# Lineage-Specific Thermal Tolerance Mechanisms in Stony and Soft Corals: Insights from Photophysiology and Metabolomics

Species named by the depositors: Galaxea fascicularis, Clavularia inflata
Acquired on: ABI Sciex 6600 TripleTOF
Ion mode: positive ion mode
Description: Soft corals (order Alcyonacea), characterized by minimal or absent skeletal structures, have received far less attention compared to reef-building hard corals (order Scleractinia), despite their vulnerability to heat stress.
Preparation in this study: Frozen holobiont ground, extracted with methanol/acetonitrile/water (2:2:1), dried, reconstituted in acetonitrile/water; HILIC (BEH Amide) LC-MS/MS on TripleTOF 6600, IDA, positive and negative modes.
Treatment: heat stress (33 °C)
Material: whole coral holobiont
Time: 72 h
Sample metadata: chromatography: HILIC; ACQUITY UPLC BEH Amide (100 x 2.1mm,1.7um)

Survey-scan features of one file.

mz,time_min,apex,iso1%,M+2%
112.062,0.16,7.5e6,-,-
84.056,0.32,1.2e7,-,-
96.056,0.36,1.2e7,-,-
585.235,0.36,1.0e6,-,-
694.138,0.37,1.1e6,-,-
193.061,0.39,1.5e6,-,-
629.348,0.39,9.2e5,46,-
225.112,0.40,7.9e6,-,-
267.123,0.40,3.8e6,-,-
207.102,0.40,3.6e6,-,-
344.171,0.40,2.2e6,-,-
249.113,0.40,1.6e6,-,-
349.126,0.40,1.6e6,-,-
429.373,0.40,8.6e5,-,-
494.388,0.42,3.4e6,33,-
397.404,0.42,1.8e6,-,-
208.957,0.42,1.6e6,-,-
574.345,0.42,1.6e6,-,-
477.361,0.42,1.5e6,-,-
419.386,0.42,1.2e6,-,-
499.343,0.42,1.0e6,-,-
247.968,0.42,8.9e5,-,-
236.988,0.42,8.5e5,-,-
222.973,0.44,3.1e6,-,-
371.163,0.44,8.6e5,-,-
393.352,0.45,2.4e6,37,-
367.336,0.45,2.2e6,-,-
379.336,0.45,1.7e6,-,-
576.261,0.45,1.6e6,-,-
504.205,0.45,1.5e6,-,-
381.352,0.45,8.8e5,-,-
432.177,0.46,6.3e6,-,-
563.504,0.51,7.9e6,-,-
313.274,0.51,3.8e6,-,-
197.081,0.51,3.2e6,-,-
567.419,0.52,1.2e7,55,-
569.435,0.52,1.2e7,-,-
645.451,0.52,9.2e6,-,-
576.379,0.52,9.1e6,-,-
586.434,0.52,8.0e6,-,-
445.368,0.52,7.8e6,-,-
347.222,0.52,7.7e6,-,-
327.232,0.52,6.9e6,-,-
505.405,0.52,5.6e6,-,-
297.220,0.52,3.2e6,-,-
389.320,0.52,2.8e6,-,-
427.357,0.53,1.1e7,-,-
577.389,0.53,1.1e7,-,-
489.373,0.53,9.8e6,-,-
311.200,0.53,9.3e6,-,-
229.195,0.53,9.1e6,-,-
341.211,0.53,9.0e6,-,-
471.363,0.53,8.8e6,-,-
205.195,0.53,8.6e6,-,-
343.227,0.53,8.4e6,-,-
217.159,0.53,8.3e6,-,-
149.133,0.53,8.0e6,-,-
454.259,0.53,7.7e6,-,-
321.184,0.53,7.4e6,-,-
473.379,0.53,7.0e6,-,-
323.200,0.53,6.9e6,-,-
487.358,0.53,6.5e6,-,-
177.164,0.53,6.3e6,-,-
661.446,0.53,5.9e6,-,-
325.216,0.53,5.9e6,-,-
483.363,0.53,5.5e6,-,-
481.347,0.53,5.5e6,-,-
339.232,0.53,5.3e6,-,-
625.425,0.53,5.1e6,-,-
431.294,0.53,3.9e6,-,-
193.122,0.53,3.4e6,-,-
135.117,0.55,9.7e6,-,-
213.164,0.55,9.6e6,-,-
439.357,0.55,9.1e6,-,-
643.434,0.55,8.9e6,-,-
285.185,0.55,8.8e6,-,-
593.385,0.55,8.7e6,-,-
328.263,0.55,8.6e6,-,-
329.248,0.55,7.8e6,-,-
313.216,0.55,7.5e6,-,-
396.217,0.55,7.4e6,-,-
225.127,0.55,7.1e6,-,-
291.195,0.55,6.7e6,-,-
189.164,0.55,6.3e6,-,-
602.429,0.55,6.1e6,-,-
419.294,0.55,6.0e6,-,-
603.441,0.55,5.8e6,-,-
596.598,0.55,5.1e6,-,-
591.260,0.55,4.7e6,-,-
243.174,0.55,4.6e6,-,-
421.347,0.55,4.4e6,-,-
231.174,0.55,4.0e6,-,-
404.280,0.55,3.3e6,-,-
259.169,0.55,2.9e6,-,-
81.070,0.56,1.2e7,-,-
633.378,0.56,1.1e7,-,-
175.148,0.56,1.1e7,-,-
437.305,0.56,1.1e7,-,-
273.185,0.56,8.5e6,-,-
193.101,0.56,7.4e6,-,-
